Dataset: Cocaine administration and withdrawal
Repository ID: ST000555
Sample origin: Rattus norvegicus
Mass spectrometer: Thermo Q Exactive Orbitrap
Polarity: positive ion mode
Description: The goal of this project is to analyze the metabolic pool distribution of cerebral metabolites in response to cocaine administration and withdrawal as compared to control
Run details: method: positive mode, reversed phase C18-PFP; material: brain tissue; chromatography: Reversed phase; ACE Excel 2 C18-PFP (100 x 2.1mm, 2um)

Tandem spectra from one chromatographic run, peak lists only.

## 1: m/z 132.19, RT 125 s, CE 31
mz = [86.16]
relInt = [100]

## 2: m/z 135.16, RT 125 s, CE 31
mz = [89.19, 107.17]
relInt = [100, 2]

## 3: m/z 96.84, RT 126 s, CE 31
mz = [55.06, 67.05, 69.02, 77.90, 79.11, 82.38]
relInt = [38, 3, 100, 5, 44, 4]

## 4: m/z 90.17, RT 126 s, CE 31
mz = [58.42, 59.60, 60.51, 61.41, 62.14, 72.13, 72.97, 90.25]
relInt = [2, 5, 9, 46, 50, 100, 8, 2]

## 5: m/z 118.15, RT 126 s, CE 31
mz = [72.12]
relInt = [100]

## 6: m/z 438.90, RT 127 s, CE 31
mz = [135.18, 152.08, 153.13, 176.17, 194.17, 206.17, 223.11, 224.21, 354.31, 355.85, 360.81, 369.80, 378.16, 419.10, 420.83]
relInt = [4, 30, 3, 2, 2, 1, 100, 11, 1, 4, 2, 1, 1, 2, 1]

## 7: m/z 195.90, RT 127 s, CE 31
mz = [58.19, 70.10, 89.17, 121.05, 133.16, 137.19, 138.18, 139.13, 150.14, 151.12, 153.11, 154.08, 163.93, 167.11, 177.17, 178.07, 179.08, 181.84]
relInt = [2, 9, 3, 3, 2, 2, 7, 2, 2, 3, 2, 4, 100, 2, 5, 7, 3, 2]

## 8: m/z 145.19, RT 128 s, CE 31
mz = [85.11, 86.12, 99.11, 103.15, 127.06]
relInt = [100, 6, 2, 5, 46]

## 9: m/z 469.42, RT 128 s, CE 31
mz = [156.26, 157.15, 158.20, 185.01, 186.15, 211.07, 235.01, 256.05, 280.26, 419.12, 420.21, 422.26, 423.30, 441.93, 448.28, 450.25, 451.39, 454.52]
relInt = [9, 71, 8, 100, 15, 4, 4, 6, 4, 7, 5, 7, 5, 6, 4, 6, 29, 10]

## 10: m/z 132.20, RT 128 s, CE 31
mz = [86.16]
relInt = [100]

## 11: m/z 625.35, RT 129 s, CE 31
mz = [185.20, 256.18, 275.25, 391.14, 419.08, 485.80, 503.48, 504.46, 532.23, 540.18, 563.01, 563.95, 572.13, 579.40, 601.82, 607.61, 609.95, 613.43]
relInt = [4, 6, 4, 8, 8, 6, 52, 6, 8, 15, 4, 100, 15, 6, 10, 31, 7, 9]

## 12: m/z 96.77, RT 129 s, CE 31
mz = [55.19, 68.23, 69.19, 79.22, 82.12, 87.46, 96.40, 97.09]
relInt = [86, 7, 100, 62, 5, 6, 4, 15]

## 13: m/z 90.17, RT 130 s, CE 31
mz = [59.89, 60.91, 61.96, 72.14, 73.18, 90.11]
relInt = [2, 13, 100, 82, 7, 2]

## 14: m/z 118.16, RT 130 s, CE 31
mz = [72.12]
relInt = [100]

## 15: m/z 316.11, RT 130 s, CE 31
mz = [270.11, 271.15]
relInt = [100, 15]

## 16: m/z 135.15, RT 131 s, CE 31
mz = [86.16, 89.14, 107.02]
relInt = [1, 100, 3]

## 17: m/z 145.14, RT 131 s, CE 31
mz = [85.13, 86.18, 99.17, 103.16, 127.12]
relInt = [100, 6, 3, 4, 47]

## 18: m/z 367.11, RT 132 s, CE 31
mz = [229.13, 271.16, 331.17, 349.13]
relInt = [11, 4, 11, 100]

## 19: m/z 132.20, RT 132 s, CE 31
mz = [86.15]
relInt = [100]

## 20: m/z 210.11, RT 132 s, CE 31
mz = [191.19, 192.13, 193.10]
relInt = [21, 100, 31]

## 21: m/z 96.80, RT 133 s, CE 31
mz = [67.86, 69.09, 79.27]
relInt = [20, 100, 98]

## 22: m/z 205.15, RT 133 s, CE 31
mz = [188.07]
relInt = [100]

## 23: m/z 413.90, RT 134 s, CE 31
mz = [146.12, 150.13, 188.10, 191.09, 192.12, 193.15, 205.09, 206.11, 210.06]
relInt = [3, 1, 33, 5, 18, 7, 93, 1, 100]

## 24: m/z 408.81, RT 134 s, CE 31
mz = [146.14, 188.12, 205.20]
relInt = [2, 25, 100]

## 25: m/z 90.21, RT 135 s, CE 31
mz = [59.27, 60.38, 61.89, 72.09, 73.23]
relInt = [2, 13, 100, 70, 6]

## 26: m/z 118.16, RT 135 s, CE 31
mz = [72.10]
relInt = [100]

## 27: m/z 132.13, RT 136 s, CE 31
mz = [86.13]
relInt = [100]

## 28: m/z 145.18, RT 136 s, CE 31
mz = [85.13, 86.09, 99.07, 103.18, 118.08, 127.06]
relInt = [100, 7, 3, 5, 10, 47]

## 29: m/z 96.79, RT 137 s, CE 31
mz = [55.03, 67.32, 69.12, 79.12, 82.08, 96.56, 97.16]
relInt = [29, 11, 100, 52, 4, 8, 11]

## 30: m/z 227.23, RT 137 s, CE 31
mz = [100.16, 117.16, 209.18, 210.20]
relInt = [6, 2, 100, 5]

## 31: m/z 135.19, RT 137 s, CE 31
mz = [89.15, 107.12]
relInt = [100, 2]

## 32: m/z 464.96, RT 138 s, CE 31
mz = [161.20, 189.02, 286.14, 304.15, 317.29, 391.58, 395.31, 396.05, 400.45, 401.71, 409.38, 438.20, 444.25, 446.47, 447.39, 452.88, 456.70, 457.50]
relInt = [4, 9, 4, 3, 4, 3, 5, 4, 4, 2, 6, 6, 100, 8, 2, 31, 2, 3]

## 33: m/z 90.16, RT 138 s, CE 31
mz = [56.98, 61.07, 62.03, 72.09, 73.09]
relInt = [2, 35, 92, 100, 5]

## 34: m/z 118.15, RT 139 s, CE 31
mz = [72.11]
relInt = [100]

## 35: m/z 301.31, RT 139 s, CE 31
mz = [101.19, 145.16, 146.25, 158.18, 159.14, 160.19, 161.19, 201.18, 202.21, 203.26, 220.34, 229.27, 230.22, 241.22, 242.19, 244.21, 245.28, 258.33]
relInt = [7, 45, 4, 4, 14, 21, 3, 57, 10, 12, 23, 8, 8, 4, 5, 100, 17, 3]

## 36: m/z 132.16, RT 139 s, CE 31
mz = [86.14]
relInt = [100]

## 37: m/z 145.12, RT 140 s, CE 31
mz = [85.14, 86.12, 98.20, 99.11, 103.20, 126.18, 127.10]
relInt = [100, 5, 1, 3, 5, 1, 46]

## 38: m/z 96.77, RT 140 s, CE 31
mz = [55.06, 68.19, 69.16, 79.22, 97.07]
relInt = [33, 18, 88, 100, 13]

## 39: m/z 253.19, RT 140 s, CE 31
mz = [120.18, 154.16, 169.18, 197.18, 210.20, 225.24, 226.27, 235.22]
relInt = [1, 3, 1, 3, 2, 100, 6, 2]

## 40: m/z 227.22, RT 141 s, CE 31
mz = [100.14, 117.10, 209.17, 210.18]
relInt = [6, 2, 100, 4]

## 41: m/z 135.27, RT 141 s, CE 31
mz = [89.15, 107.09, 117.16]
relInt = [100, 2, 2]

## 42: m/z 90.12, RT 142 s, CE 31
mz = [59.76, 61.28, 62.07, 72.12, 73.21, 90.16]
relInt = [2, 44, 100, 68, 3, 4]

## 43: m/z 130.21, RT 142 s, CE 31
mz = [57.10, 72.13, 74.13, 75.23, 84.24, 112.17, 130.17]
relInt = [14, 1, 100, 4, 2, 1, 51]

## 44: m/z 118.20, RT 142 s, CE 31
mz = [72.19]
relInt = [100]

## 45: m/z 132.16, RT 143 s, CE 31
mz = [74.13, 75.25, 86.14]
relInt = [2, 2, 100]

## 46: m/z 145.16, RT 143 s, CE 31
mz = [85.11, 86.11, 99.14, 103.18, 127.07]
relInt = [100, 6, 3, 5, 47]

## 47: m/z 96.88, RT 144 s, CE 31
mz = [55.21, 67.21, 69.22, 78.38, 79.18, 97.21]
relInt = [6, 20, 100, 9, 56, 7]

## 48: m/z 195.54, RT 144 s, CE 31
mz = [89.15, 133.18, 137.16, 138.13, 148.98, 150.12, 151.04, 152.12, 153.08, 154.01, 163.25, 163.99, 167.15, 168.12, 177.10, 178.09, 179.02, 186.45]
relInt = [9, 10, 9, 11, 4, 7, 13, 6, 11, 18, 20, 100, 7, 8, 27, 33, 10, 6]

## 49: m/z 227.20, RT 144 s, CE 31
mz = [100.15, 117.18, 209.18, 210.18]
relInt = [6, 2, 100, 3]

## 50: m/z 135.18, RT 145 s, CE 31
mz = [89.17, 107.03, 117.14]
relInt = [100, 3, 1]

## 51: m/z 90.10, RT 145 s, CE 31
mz = [55.48, 61.23, 62.01, 72.02, 73.19, 76.05, 90.21]
relInt = [1, 25, 100, 79, 5, 1, 5]

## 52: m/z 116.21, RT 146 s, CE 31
mz = [70.10, 71.15, 84.11, 85.14, 88.21, 98.14, 116.18]
relInt = [100, 1, 4, 1, 1, 2, 2]

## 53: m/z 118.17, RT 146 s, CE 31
mz = [72.15]
relInt = [100]

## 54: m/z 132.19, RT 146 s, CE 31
mz = [86.13]
relInt = [100]

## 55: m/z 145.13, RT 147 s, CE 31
mz = [85.14, 86.13, 99.10, 103.16, 126.25, 127.07]
relInt = [100, 6, 2, 4, 3, 43]

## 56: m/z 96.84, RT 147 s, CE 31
mz = [55.10, 67.27, 69.07, 70.07, 78.94, 97.17]
relInt = [24, 3, 99, 4, 100, 20]

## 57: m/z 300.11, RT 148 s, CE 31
mz = [283.15]
relInt = [100]

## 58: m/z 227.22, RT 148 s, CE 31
mz = [100.18, 114.19, 117.18, 209.19, 210.25]
relInt = [6, 4, 2, 100, 4]

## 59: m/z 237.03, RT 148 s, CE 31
mz = [162.04, 218.09, 219.09]
relInt = [100, 1, 1]

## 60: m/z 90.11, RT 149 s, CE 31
mz = [61.20, 62.01, 70.93, 72.04, 73.24, 75.48]
relInt = [33, 100, 3, 95, 11, 2]
